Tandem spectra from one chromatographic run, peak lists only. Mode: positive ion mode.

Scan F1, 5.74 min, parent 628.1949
strong (>30%): 223.063 355.069 371.101 372.102
medium (5-30%): 167.053 207.030 224.064 266.998 281.053 285.017 297.085 299.061 331.109 343.109 356.068 357.074 359.024 373.094 374.096 429.090 445.118 446.123

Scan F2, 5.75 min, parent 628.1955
strong (>30%): 355.069 371.100 372.099
medium (5-30%): 147.062 149.042 223.065 224.061 225.044 281.050 285.009 297.081 298.092 299.060 331.105 356.067 357.067 359.026 373.105 374.104 431.089 445.121 446.118

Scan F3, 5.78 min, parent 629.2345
strong (>30%): 331.101 343.102 629.233
medium (5-30%): 332.105 344.105
weak (<5%): 333.111 445.119

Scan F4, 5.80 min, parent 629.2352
strong (>30%): 331.101 343.102 629.235
medium (5-30%): 332.108 344.105
weak (<5%): 281.042 355.069

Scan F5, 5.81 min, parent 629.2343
strong (>30%): 331.102 343.102 629.232
medium (5-30%): 332.104 344.104 371.101

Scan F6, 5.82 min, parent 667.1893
strong (>30%): 630.245 631.169 632.170 667.192
medium (5-30%): 137.011 180.108 198.999 331.099 343.109 412.210 497.348 511.149 585.170 590.469 604.179 626.246 629.224 643.601 663.147 664.294 664.446 665.036

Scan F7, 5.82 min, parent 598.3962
strong (>30%): 559.475 596.597 598.396
medium (5-30%): 125.094 137.098 171.100 213.976 259.134 279.091 380.199 435.341 437.203 513.434 553.287 560.479 561.157 561.490 563.354 577.489 578.509 578.960 595.438

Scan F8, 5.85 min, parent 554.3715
strong (>30%): 551.629 552.640 554.370
medium (5-30%): 111.038 140.907 208.097 208.808 221.130 254.141 290.977 298.332 372.287 390.773 433.398 470.451 506.340 512.991 530.095 539.405 550.636 552.135 552.378

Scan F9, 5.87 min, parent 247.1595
strong (>30%): 124.086
medium (5-30%): 165.112 189.111 223.957 230.895
weak (<5%): 80.945 125.077 148.084 234.857

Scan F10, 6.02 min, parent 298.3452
strong (>30%): 298.346
medium (5-30%): 186.088 199.095 215.995 221.230 229.051 253.173 279.043 280.123 296.300
weak (<5%): 210.911

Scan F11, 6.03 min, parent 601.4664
strong (>30%): 601.466
medium (5-30%): 87.977 117.088 136.047 190.967 245.056 259.061 265.090 281.249 283.261 322.803 334.901 374.175 388.096 389.827 430.176 450.958 463.418 557.387 593.718 599.242 599.456

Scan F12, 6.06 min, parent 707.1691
strong (>30%): 707.169
weak (<5%): 269.997 282.058 298.082 314.762 344.016 356.068 356.162 357.065 362.028 372.100 379.974 384.695 399.252 445.121 447.115 467.118 547.764 589.387 593.234 669.206 670.418

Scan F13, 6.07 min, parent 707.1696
strong (>30%): 707.169
weak (<5%): 208.033 223.064 225.056 266.997 268.994 281.047 299.075 301.061 356.071 357.071 361.029 371.098 372.103 373.099 374.098 375.101 430.088 431.078 445.114 447.120 448.120

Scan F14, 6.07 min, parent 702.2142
strong (>30%): 223.060 266.996 299.061 355.071 357.065 359.027 371.099 372.104 373.100 429.089 445.123
medium (5-30%): 149.044 167.055 207.028 225.053 285.007 286.004 297.077 341.017 356.067 430.084 431.082

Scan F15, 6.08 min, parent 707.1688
strong (>30%): 707.167
weak (<5%): 136.046 149.043 151.042 196.865 223.059 336.879 351.140 355.065 356.069 357.067 358.063 371.102 373.104 392.389 429.093 445.127 447.122 448.114 474.731 611.754 644.016

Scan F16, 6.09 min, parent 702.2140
strong (>30%): 223.060 297.082 355.067 359.024 371.104 429.092 446.126
medium (5-30%): 117.095 225.038 281.048 283.048 341.015 343.004 356.064 372.094 373.080 376.801 430.090 445.108 535.056 587.004 634.434

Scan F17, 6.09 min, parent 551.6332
strong (>30%): 298.348 551.634
medium (5-30%): 185.115 206.890 247.063 257.118 268.295 279.046 282.274 284.910 293.852 370.704 381.306 384.209 421.751 431.952 434.353 472.450 483.825 508.217 509.317 549.411

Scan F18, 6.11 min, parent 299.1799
strong (>30%): 299.181
medium (5-30%): 107.968 116.074 133.092 141.015 167.014 180.085 214.111 235.899 238.093 254.183 255.129 256.918 275.753 297.179 297.236

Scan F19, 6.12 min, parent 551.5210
strong (>30%): 80.947 145.001 270.979 295.270 296.257 298.345 299.295 314.864 338.892 363.361 367.157 420.295 433.051 436.973 535.527 549.450 551.516
medium (5-30%): 254.807 267.176 379.086 444.417 457.704

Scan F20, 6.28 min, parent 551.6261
strong (>30%): 551.630
medium (5-30%): 195.115 204.092 204.990 270.838 296.272 297.047 300.803 311.289 365.181 371.079 417.736 453.299 488.281 524.166 535.517 549.207 549.434 549.457
weak (<5%): 278.804 285.005 382.299

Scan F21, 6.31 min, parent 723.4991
strong (>30%): 685.438 686.442
medium (5-30%): 136.040 174.014 178.904 258.815 283.841 401.666 405.776 467.196 495.260 551.327 552.329 587.531 607.393 663.400 663.460 664.444 665.413 703.660 721.456 721.560

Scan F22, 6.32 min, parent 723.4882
strong (>30%): 685.435 686.442
medium (5-30%): 495.265 551.332 607.405 663.453 664.454
weak (<5%): 194.020 378.858 415.198 640.400 685.515 685.810 687.455

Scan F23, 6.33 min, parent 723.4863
strong (>30%): 685.438 686.437
medium (5-30%): 495.269 496.269 551.324 607.393 663.455 663.518 664.463 665.457
weak (<5%): 687.449

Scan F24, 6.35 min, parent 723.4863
strong (>30%): 685.438
medium (5-30%): 495.264 551.326 607.395 608.396 663.456 664.460 665.459 686.441
weak (<5%): 496.260 552.328

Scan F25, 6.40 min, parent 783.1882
strong (>30%): 124.087 781.190 783.193
medium (5-30%): 80.942 123.089 184.068 190.906 217.050 316.774 359.031 427.193 440.200 447.038 461.829 469.198 551.331 575.755 607.398 608.383 663.460 781.008 781.285

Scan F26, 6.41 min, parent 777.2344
strong (>30%): 223.065 355.067
medium (5-30%): 113.070 177.095 221.081 267.121 270.818 281.053 324.975 341.021 351.920 356.067 357.059 371.106 429.084 431.082 437.223 445.115 522.150 663.465 710.941 770.722

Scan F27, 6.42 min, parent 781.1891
strong (>30%): 781.190
medium (5-30%): 355.072 371.097 372.103
weak (<5%): 124.085 224.068 298.082 299.067 301.058 325.138 341.018 356.070 357.067 359.033 373.101 430.091 445.118 446.119 448.118 503.102 520.140 663.455

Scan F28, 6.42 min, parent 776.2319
strong (>30%): 223.064 281.050 355.069 359.025 371.101 372.098 429.086 445.116
medium (5-30%): 140.066 225.049 227.038 267.014 282.051 297.074 299.064 341.019 356.064 357.071 361.031 373.086 430.090 729.019

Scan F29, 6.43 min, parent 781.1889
strong (>30%): 781.190
medium (5-30%): 355.068 357.064 373.096
weak (<5%): 167.052 223.064 281.049 297.082 299.060 300.065 356.070 360.020 371.102 372.102 432.082 445.114 446.128 447.120 503.105 504.107 505.114 778.232

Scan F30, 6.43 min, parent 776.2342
strong (>30%): 223.063 297.081 299.062 355.069 356.070 357.070 359.027 371.098 372.101 429.086 445.119 503.102
medium (5-30%): 224.062 225.042 266.994 285.009 300.062 341.014 360.029 430.086 446.125 505.118

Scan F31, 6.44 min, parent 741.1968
strong (>30%): 281.048 299.061 359.028 429.098 503.111
medium (5-30%): 207.032 256.131 286.082 300.062 301.057 343.170 355.061 373.065 415.036 416.034 430.088 504.118 599.349 663.457 685.434 686.432 729.253

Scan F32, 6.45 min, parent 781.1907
strong (>30%): 781.186
medium (5-30%): 356.073 371.102 373.105
weak (<5%): 115.051 159.098 206.897 223.066 224.058 280.801 281.043 355.069 357.071 359.032 372.106 432.078 446.117 452.794 505.117 521.121 612.720 778.610

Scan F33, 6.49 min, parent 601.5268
strong (>30%): 601.528
medium (5-30%): 157.014 182.972 224.961 253.057 267.064 267.972 277.810 283.848 323.155 335.210 401.941 428.786 433.036 437.205 463.015 463.199 483.376 554.895 556.297 560.000 577.204

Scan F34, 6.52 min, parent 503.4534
strong (>30%): 503.452
medium (5-30%): 80.947 143.847 160.963 165.924 181.093 188.906 200.860 218.920 251.136 255.937 263.075 267.854 294.904 333.833 334.846 335.867 336.898 420.978 431.795 434.104 479.250

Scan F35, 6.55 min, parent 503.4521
strong (>30%): 503.453
medium (5-30%): 80.945 113.069 133.086 138.906 146.911 165.927 200.854 226.865 235.108 264.853 289.709 328.825 338.775 339.257 388.943 400.220 462.988 463.979 466.073 501.295 501.360

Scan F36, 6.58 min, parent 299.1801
strong (>30%): 299.182
medium (5-30%): 80.950 158.960 174.956 175.031 184.886 244.843 282.279 297.154 297.297
weak (<5%): 251.886

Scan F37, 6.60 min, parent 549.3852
strong (>30%): 80.952 207.141 215.077 226.955 256.805 297.924 298.346 299.350 303.843 312.300 343.221 371.168 378.228 392.733 396.738 405.192 415.109 416.777 437.186 462.229 547.342 547.426

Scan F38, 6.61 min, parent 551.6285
strong (>30%): 551.634
medium (5-30%): 148.116 170.024 173.014 206.882 208.877 267.040 272.973 284.812 319.003 321.135 338.874 365.138 371.099 379.345 464.069 511.251 515.379 517.211 529.679 549.324 549.387

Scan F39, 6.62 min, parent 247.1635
strong (>30%): 124.086
medium (5-30%): 125.085 247.166
weak (<5%): 80.949 107.961 166.092

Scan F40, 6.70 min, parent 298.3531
strong (>30%): 82.946 140.896 239.019 252.937 253.903 257.131 259.979

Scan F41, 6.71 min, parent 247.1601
strong (>30%): 124.086
medium (5-30%): 117.122 125.088 149.090 165.115 180.109 189.113 213.010 237.902
weak (<5%): 90.975 107.963 138.976 148.082

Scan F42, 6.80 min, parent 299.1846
strong (>30%): 107.965 231.031 253.177 254.188 266.996 280.241 283.181 285.136

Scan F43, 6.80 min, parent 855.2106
strong (>30%): 855.206
medium (5-30%): 138.901 161.136 236.992 263.168 283.837 300.058 343.008 355.070 356.071 361.079 370.987 371.099 372.115 419.755 421.193 421.766 438.187 446.128 617.621 621.335 739.928

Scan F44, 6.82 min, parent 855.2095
strong (>30%): 855.209
medium (5-30%): 223.067 299.072 355.063 356.068 357.067 371.101 373.102 429.099 446.118
weak (<5%): 221.089 225.062 227.039 297.095 375.098 416.015 448.127 503.116 520.771 549.951 652.698 831.016

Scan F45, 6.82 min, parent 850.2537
strong (>30%): 299.061 355.067 371.099
medium (5-30%): 223.071 281.049 285.009 309.813 341.027 343.021 356.067 357.070 359.039 372.103 373.081 374.094 429.088 430.092 445.124 447.110 597.179 715.137 827.982

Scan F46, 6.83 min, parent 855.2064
strong (>30%): 855.210
medium (5-30%): 355.075 356.071 371.103 372.103 373.101
weak (<5%): 191.099 223.066 285.011 295.907 300.059 301.061 357.063 375.219 429.085 430.097 445.123 446.128 447.118 448.115 818.206 831.211

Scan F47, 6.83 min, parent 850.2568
strong (>30%): 223.065 299.059 341.024 355.072 371.100 429.084 445.105
medium (5-30%): 266.999 281.048 285.006 311.767 325.130 356.067 359.023 372.099 374.097 417.039 431.097 446.126 503.098 788.021 816.244

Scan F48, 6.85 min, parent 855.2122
strong (>30%): 855.205
medium (5-30%): 343.023 357.062 358.064 371.102 372.108 373.094 767.933
weak (<5%): 284.904 299.151 311.012 355.064 355.129 356.070 417.041 430.085 455.001 503.062 503.117 540.948 802.127 836.387

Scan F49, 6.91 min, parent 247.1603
strong (>30%): 124.085
medium (5-30%): 80.948 125.088 221.921
weak (<5%): 117.943 187.993 190.116

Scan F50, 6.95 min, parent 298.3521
strong (>30%): 90.973 96.920 152.067 158.964 186.121 231.856 242.936 243.089 258.134

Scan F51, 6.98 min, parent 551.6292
strong (>30%): 80.945 161.051 185.896 196.862 206.877 225.867 258.821 263.124 266.845 272.948 298.352 299.344 310.829 387.897 414.974 417.013 475.976 482.245 485.834 493.349 510.111 549.748

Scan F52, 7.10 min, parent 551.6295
strong (>30%): 551.630
medium (5-30%): 80.948 82.945 187.944 190.902 195.972 199.860 216.922 217.946 218.930 256.820 272.968 276.814 296.991 298.277 308.877 322.833 386.259 436.957 525.639 531.517 535.605

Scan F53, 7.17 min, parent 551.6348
strong (>30%): 165.926 193.010 196.863 206.893 209.041 233.920 239.836 242.801 258.045 286.848 306.139 317.896 324.057 324.994 353.263 386.832 438.193 440.303 493.235 512.971 513.356 549.494

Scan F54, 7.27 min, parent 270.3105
strong (>30%): 270.313
medium (5-30%): 254.244
weak (<5%): 135.000

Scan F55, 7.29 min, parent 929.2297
strong (>30%): 929.238
medium (5-30%): 176.064 190.923 198.859 213.149 276.886 323.820 355.067 356.070 371.119 397.773 411.010 430.088 431.152 434.986 461.246 611.898 803.873 844.859 845.015 860.666 927.273

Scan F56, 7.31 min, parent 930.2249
strong (>30%): 930.223
medium (5-30%): 206.895 216.917 219.046 226.944 281.944 292.959 304.956 314.947 371.098 446.121 486.976 513.259 522.836 539.747 567.103 579.140 584.614 656.445 722.737 809.670 928.193

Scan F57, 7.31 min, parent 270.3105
strong (>30%): 270.312
medium (5-30%): 82.944 175.983 186.219 187.138
weak (<5%): 135.004

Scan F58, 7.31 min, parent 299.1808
strong (>30%): 299.182
medium (5-30%): 90.977 173.034 218.104 253.015 271.164

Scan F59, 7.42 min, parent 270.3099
strong (>30%): 270.313
medium (5-30%): 80.948 134.054 146.081 186.221 227.255 254.261 259.138
weak (<5%): 138.100 255.250

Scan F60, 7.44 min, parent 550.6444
strong (>30%): 80.950 148.980 165.918 183.000 200.857 216.927 217.918 218.919 226.955 254.819 272.946 298.353 309.872 381.794 422.883 428.858 438.919 457.854 502.693 537.439 548.481 548.524

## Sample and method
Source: Homo sapiens
MS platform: maXis
Study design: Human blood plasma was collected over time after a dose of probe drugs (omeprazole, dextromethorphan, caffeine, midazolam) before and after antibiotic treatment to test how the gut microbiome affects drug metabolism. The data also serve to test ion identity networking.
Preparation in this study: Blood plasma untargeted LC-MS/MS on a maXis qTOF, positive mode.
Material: blood plasma
Method: LC-MS/MS positive mode maXis
Treatment: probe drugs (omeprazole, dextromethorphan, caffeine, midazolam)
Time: 005 min after dosing
Clinical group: after antibiotics
Dataset: INN - Drug Metabolism Blood
Tags: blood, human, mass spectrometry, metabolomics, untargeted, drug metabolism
